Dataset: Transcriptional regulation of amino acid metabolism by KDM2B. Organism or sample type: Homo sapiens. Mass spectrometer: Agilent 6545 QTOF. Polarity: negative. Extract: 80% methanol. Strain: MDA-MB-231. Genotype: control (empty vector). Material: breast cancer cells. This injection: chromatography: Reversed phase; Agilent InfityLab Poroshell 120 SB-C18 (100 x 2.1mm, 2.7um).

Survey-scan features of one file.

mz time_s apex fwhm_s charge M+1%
264.088 509 1.8e5 8 - -
321.057 510 4.2e4 6 - -
458.107 510 1.2e5 5 1 21
776.813 510 3.8e4 4 2 73
393.192 513 7.6e4 3 1 20
130.991 514 8.6e4 7 - -
321.018 514 4.4e4 4 - -
142.989 515 3.8e4 8 - -
321.057 516 3.8e4 3 - -
469.267 517 1.6e5 4 1 24
573.117 517 6.5e4 4 1 23
392.182 517 5.3e4 5 - -
359.171 517 4.8e4 12 - -
527.252 517 5.3e4 4 1 22
189.018 517 5.1e4 9 - -
792.877 519 1.1e5 4 2 89
202.038 519 7.6e4 148 - -
143.070 519 8.8e4 9 - -
257.005 519 6.2e4 8 - -
237.035 519 4.7e4 19 - -
201.022 520 7.3e4 6 - -
348.193 520 2.5e5 4 1 20
127.075 520 2.2e5 4 - -
347.135 521 1.2e5 5 - -
355.065 522 1.6e5 4 1 23
333.018 522 6.3e4 38 - -
342.239 522 2.1e5 4 1 19
387.010 522 4.0e4 79 - -
407.207 523 8.4e4 4 1 15
379.588 523 7.7e4 5 - -
314.209 523 5.1e4 4 - -
321.057 523 4.6e4 6 - -
759.182 525 3.0e5 5 1 34
379.087 525 1.9e5 5 - -
267.051 525 1.8e5 3 1 12
180.988 525 1.2e5 126 1 7
658.786 525 4.5e4 4 2 60
257.103 526 1.4e5 13 1 16
497.240 526 6.8e4 4 1 30
330.203 527 4.7e4 5 - -
347.135 528 2.1e5 4 1 20
986.966 528 9.1e4 4 2 98
188.997 528 4.5e4 20 - -
479.160 528 4.3e4 5 1 22
231.005 529 7.0e4 8 - -
372.214 530 4.9e4 4 - -
224.918 530 1.6e5 43 - -
192.989 530 1.2e5 148 - -
267.010 530 5.0e4 65 - -
674.353 530 4.2e4 4 1 36
270.117 531 5.9e4 5 - -
364.188 532 2.7e5 4 1 18
566.310 532 1.1e5 5 1 36
724.898 534 5.7e4 5 2 69
289.011 535 6.6e4 70 - -
721.297 535 6.5e4 4 1 35
458.107 535 2.0e5 5 1 20
303.027 536 3.9e4 3 - -
244.985 537 1.8e5 131 - -
313.032 537 3.8e4 53 - -
374.213 537 2.3e5 4 1 18
223.019 537 1.2e5 125 - -
206.033 537 4.1e4 118 - -
185.081 537 3.9e4 4 - -
229.108 538 1.3e5 7 - -
222.077 538 4.0e4 9 - -
274.112 540 1.9e5 4 - -
256.155 540 6.0e4 5 - -
662.333 540 5.7e4 4 2 62
642.785 540 3.4e5 5 2 66
235.022 540 4.7e4 3 - -
98.948 540 3.8e4 11 - -
164.926 541 1.0e5 264 - -
479.197 541 9.8e4 4 1 21
173.081 541 9.4e4 4 - -
231.050 542 8.6e4 62 - -
372.156 542 5.3e4 12 - -
630.137 543 6.5e4 4 1 28
173.045 544 8.6e4 4 - -
264.037 544 5.9e4 31 - -
189.018 544 5.3e4 8 - -
379.097 544 1.7e5 4 1 22
315.145 544 9.5e4 15 1 23
534.293 544 6.0e4 4 1 26
697.344 545 1.3e5 5 2 82
245.103 545 6.2e4 24 - -
712.311 546 1.6e5 5 2 83
573.117 548 1.4e5 5 1 28
616.242 548 7.4e4 6 2 63
144.991 549 1.1e5 117 - -
343.140 549 3.8e4 9 1 17
560.233 549 3.1e5 4 2 57
342.239 549 1.9e5 4 1 15
231.087 549 1.1e5 5 - -
176.997 551 1.3e5 173 - -
1078.046 551 1.3e5 3 2 90
478.243 551 6.3e4 4 1 27
289.129 551 6.3e4 6 - -
1101.051 551 4.2e4 3 2 108
281.005 551 4.0e4 12 - -
710.321 552 4.3e4 4 1 42
349.177 552 4.2e4 6 1 22
188.997 552 4.1e4 15 - -
293.007 553 8.0e4 141 - -
143.070 553 5.0e4 8 - -
934.479 553 4.5e4 6 3 96
513.156 554 1.5e5 5 1 23
100.075 554 9.0e4 5 - -
190.018 554 3.8e4 13 - -
173.081 555 1.5e5 12 - -
192.048 555 5.1e4 4 - -
256.155 556 5.8e4 6 - -
259.118 556 5.4e4 28 - -
179.014 556 4.7e4 61 - -
795.318 556 5.4e4 6 2 80
307.041 557 3.0e5 93 - -
379.588 557 8.3e4 4 - -
779.433 557 7.0e4 4 1 47
601.299 557 6.4e4 5 1 32
353.050 561 5.4e4 18 1 29
191.034 562 4.9e4 5 - -
513.156 562 1.8e5 6 - -
189.018 563 5.4e4 9 - -
345.086 564 6.8e4 4 - -
258.171 564 6.7e4 5 - -
754.854 564 4.2e4 3 2 66
419.089 564 6.0e4 13 - -
273.125 564 4.9e4 3 - -
514.158 564 4.6e4 5 - -
283.021 565 5.5e4 100 - -
297.135 565 5.3e4 2 1 10
752.385 565 4.0e4 4 2 67
377.044 565 3.9e4 28 1 21
364.188 565 3.3e5 4 1 19
479.160 565 9.3e4 4 1 30
447.262 565 4.0e4 3 1 29
521.261 565 5.7e4 4 1 34
493.267 566 4.7e4 4 1 27
179.034 566 4.5e4 11 - -
276.992 568 3.1e5 151 1 7
286.996 568 9.7e4 118 - -
188.997 568 4.1e4 6 - -
1051.528 568 1.7e5 4 2 110
200.128 568 1.6e5 6 - -
333.018 568 1.1e5 54 - -
315.145 568 6.7e4 7 1 23
406.198 568 4.7e4 4 - -
273.135 569 4.1e4 5 - -
609.260 570 2.6e5 5 2 74
228.990 571 1.4e5 101 - -
375.100 571 1.3e5 5 1 23
343.089 572 3.6e5 5 1 19
247.001 572 2.2e5 87 - -
317.006 572 7.8e4 200 - -
206.988 572 7.4e4 97 - -
451.025 572 4.2e4 15 - -
350.052 572 4.1e4 50 - -
387.078 573 1.7e5 4 1 19
255.026 573 1.5e5 118 - -
659.223 573 6.8e4 4 1 35
283.021 573 6.7e4 10 - -
189.018 573 5.0e4 6 - -
373.084 574 2.2e5 4 1 20
231.050 574 1.1e5 39 - -
349.013 574 9.2e4 240 - -
273.125 574 6.9e4 3 - -
703.210 574 6.4e4 4 1 43
435.054 574 4.0e4 4 - -
379.097 574 2.8e5 6 1 16
513.156 574 1.4e5 5 1 29
258.171 574 6.7e4 5 - -
1160.605 574 4.2e4 4 2 160
99.007 574 4.1e4 95 - -
557.262 574 4.0e4 4 - -
495.229 574 3.9e4 3 1 22
191.034 576 5.8e4 18 - -
271.118 576 4.6e4 49 - -
334.997 576 6.3e4 110 - -
209.003 577 1.6e5 213 - -
144.991 578 1.1e5 37 - -
745.800 578 4.2e4 4 2 63
361.150 579 5.3e4 5 1 18
281.005 579 4.7e4 21 - -
269.005 580 5.9e4 187 - -
189.112 580 4.5e4 3 - -
866.355 580 8.9e4 5 2 84
438.134 581 7.3e4 4 1 22
257.140 581 6.7e4 11 1 20
241.010 581 2.7e5 219 - -
211.097 581 4.9e4 6 1 13
867.356 581 4.4e4 5 - -
188.997 581 4.2e4 9 - -
477.272 582 2.1e5 4 1 27
294.982 582 4.0e4 13 - -
243.123 582 1.3e5 9 1 13
356.256 584 5.2e4 4 1 23
914.469 584 8.2e4 5 1 59
511.133 584 4.6e4 4 1 23
909.454 584 4.4e4 5 2 115
891.464 585 1.4e5 5 2 91
914.970 586 7.1e4 5 1 23
563.730 587 1.1e5 4 2 55
189.018 587 4.3e4 8 - -
408.124 587 6.8e4 4 - -
801.834 588 4.8e4 5 2 85
256.155 588 1.0e5 4 - -
245.139 589 4.2e4 4 - -
255.114 591 2.0e5 3 - -
173.045 591 8.9e4 141 - -
285.017 591 5.5e4 26 - -
229.108 591 4.6e4 17 - -
331.023 593 6.4e4 143 - -
480.145 593 4.4e4 5 1 21
1063.450 594 4.2e4 3 - -
231.123 594 2.2e5 5 - -
213.113 594 6.1e4 4 - -
531.222 594 5.0e4 4 2 62
145.086 595 2.3e5 5 - -
336.193 595 7.5e4 5 1 21
297.036 595 4.1e4 68 - -
267.091 595 5.0e4 4 - -
766.405 596 4.3e4 6 1 45
243.006 596 4.2e4 44 - -
383.161 596 3.8e4 3 1 25
289.012 596 7.5e4 95 - -
189.018 596 4.5e4 4 - -
405.001 596 3.9e4 115 - -
125.096 597 7.3e4 6 - -
361.150 598 5.7e4 5 1 22
379.143 599 6.8e4 4 1 22
180.988 599 6.0e4 19 - -
825.920 600 1.5e5 4 2 81
324.993 600 5.5e4 59 - -
371.059 602 1.1e5 34 - -
237.077 602 2.0e5 5 - -
257.140 602 5.8e4 5 1 22
299.016 602 5.5e4 236 - -
245.139 602 4.5e4 6 - -
343.139 602 4.2e4 6 - -
345.038 602 3.9e4 42 - -
411.008 603 1.1e5 5 1 20
191.034 603 6.4e4 13 - -
267.010 603 4.3e4 23 - -
375.030 603 1.0e5 7 1 20
434.083 603 6.9e4 5 - -
483.008 603 5.4e4 5 1 24
752.163 603 4.8e4 4 1 34
707.105 603 4.3e4 3 1 45
724.131 603 4.3e4 4 1 62
437.008 603 3.8e4 76 - -
269.042 604 5.9e4 12 - -
451.024 604 5.4e4 10 1 18
466.166 604 8.7e4 5 1 29
866.927 604 4.1e4 3 2 69
319.002 605 1.3e5 137 - -
210.999 606 5.2e4 73 - -
301.012 607 1.0e5 164 - -
279.007 607 2.0e5 43 - -
803.842 607 5.5e4 4 2 105
203.128 608 9.5e4 4 - -
269.006 608 4.7e4 3 - -
265.032 608 6.6e4 170 - -
640.176 608 4.3e4 4 1 33
257.045 609 1.0e5 5 - -
259.118 609 7.2e4 6 - -
476.093 609 2.6e5 4 1 22
490.088 609 2.5e5 4 1 20
901.437 609 8.7e4 4 2 88
376.134 609 6.4e4 4 - -
522.100 609 5.3e4 4 - -
377.044 609 4.2e4 45 - -
295.021 609 4.1e4 20 - -
909.228 609 3.8e4 3 1 58
508.032 609 3.8e4 5 - -
381.019 610 1.0e5 222 - -
390.239 610 8.3e4 4 1 20
538.064 610 4.2e4 5 - -
188.997 610 3.8e4 14 - -
255.026 611 1.6e5 53 1 11
245.002 612 1.3e5 91 - -
479.167 612 6.5e4 4 - -
325.012 612 6.3e4 12 - -
157.015 612 4.0e4 3 - -
526.132 613 9.3e4 4 1 33
448.155 613 7.2e4 5 1 26
387.010 613 3.8e4 36 - -
243.123 613 1.8e5 5 1 16
253.010 613 7.9e4 143 - -
461.167 613 4.9e4 5 1 29
194.045 614 3.6e5 4 - -
331.022 614 6.2e4 13 - -
452.150 614 4.2e4 4 1 21
257.140 615 1.8e5 8 1 17
191.034 615 6.7e4 4 - -
281.005 615 5.4e4 33 - -
299.150 615 4.1e4 10 - -
949.408 617 6.9e4 4 1 49
245.103 617 4.2e4 9 - -
265.010 618 5.7e4 7 - -
379.003 618 4.3e4 15 - -
448.154 619 8.1e4 4 1 25
281.045 619 4.4e4 4 - -
281.006 620 4.7e4 10 - -
207.029 621 3.8e4 4 - -
325.013 623 6.6e4 22 1 9
267.091 623 2.1e5 5 1 9
268.985 623 9.5e4 37 - -
229.108 625 7.4e4 5 - -
259.118 627 4.7e4 11 - -
189.035 627 4.5e4 3 - -
245.103 628 2.0e5 5 - -
201.113 628 9.8e4 6 - -
769.423 629 2.4e5 4 2 95
321.018 629 1.1e5 91 - -
787.414 629 8.2e4 4 2 86
792.427 629 4.8e4 3 2 93
281.045 629 4.5e4 10 - -
207.029 631 4.0e4 11 - -
375.165 632 1.9e5 5 1 21
526.132 633 8.4e4 6 1 27
297.017 635 4.6e4 13 - -
363.029 635 6.9e4 183 - -
157.015 635 4.3e4 14 - -
365.024 636 1.0e5 60 - -
281.006 636 4.9e4 6 - -
157.050 636 4.3e4 15 - -
258.171 637 1.0e5 5 - -
154.992 637 4.0e4 177 - -
287.032 638 1.0e5 64 - -
680.317 640 9.4e4 4 2 77
677.345 640 4.9e4 5 2 74
419.016 640 4.1e4 67 - -
511.133 640 5.8e4 4 1 23
206.016 640 4.3e4 34 - -
229.144 641 1.6e5 5 - -
324.993 641 7.0e4 10 - -
526.132 644 1.8e5 4 1 25
475.183 644 1.1e5 4 1 23
384.994 646 6.6e4 88 - -
735.866 647 1.1e5 5 2 90
377.025 647 4.5e4 5 - -
310.002 647 4.0e4 93 - -
255.070 647 1.7e5 4 1 14
418.996 647 3.8e4 9 - -
360.239 648 6.2e4 5 1 31
447.029 648 3.9e4 9 - -
333.018 649 1.4e5 61 - -
477.037 649 4.9e4 23 - -
716.362 650 4.4e4 4 1 38
229.053 651 1.6e5 5 - -
180.899 651 6.2e4 77 - -
281.006 651 5.1e4 11 - -
409.050 651 4.1e4 4 - -
325.013 652 8.5e4 17 - -
941.441 652 6.5e4 4 1 40
723.429 654 8.9e4 5 1 42
298.996 654 6.8e4 32 - -
289.011 654 6.6e4 10 - -
265.995 654 4.0e4 30 - -
300.992 654 9.5e4 5 - -
821.419 654 8.8e4 5 1 54
259.155 654 6.3e4 7 1 13
107.014 654 5.0e4 443 - -
281.045 654 4.9e4 12 - -
343.003 655 5.7e4 18 - -
319.038 656 1.3e5 10 - -
207.029 656 4.0e4 15 - -
323.014 656 3.5e5 204 - -
194.988 656 1.1e5 232 - -
522.101 656 5.2e4 5 - -
490.088 657 2.1e5 4 1 24
246.981 657 1.6e5 32 - -
310.997 657 1.5e5 41 - -
376.134 657 1.2e5 5 - -
254.031 657 1.2e5 5 - -
909.229 657 1.2e5 3 1 40
367.003 657 1.0e5 153 - -
538.063 657 6.9e4 5 - -
242.985 657 6.6e4 54 - -
508.032 657 6.0e4 5 - -
512.070 657 5.2e4 3 - -
206.016 657 4.4e4 26 - -
171.102 657 4.4e4 17 - -
356.024 657 4.3e4 111 - -
447.028 657 4.2e4 5 - -
238.995 657 1.8e5 35 - -
526.166 657 1.6e5 5 1 39
320.998 657 1.1e5 11 - -
301.012 657 9.2e4 17 - -
395.035 657 7.6e4 132 - -
385.011 657 7.3e4 4 - -
292.987 657 7.2e4 24 - -
407.035 657 3.8e4 68 - -
423.124 658 9.2e4 4 1 23
353.004 658 9.0e4 10 - -
228.990 658 6.9e4 22 - -
324.017 658 3.9e4 72 - -
315.028 658 7.7e4 166 1 19
459.011 658 3.8e4 6 - -
224.071 659 4.6e4 5 - -
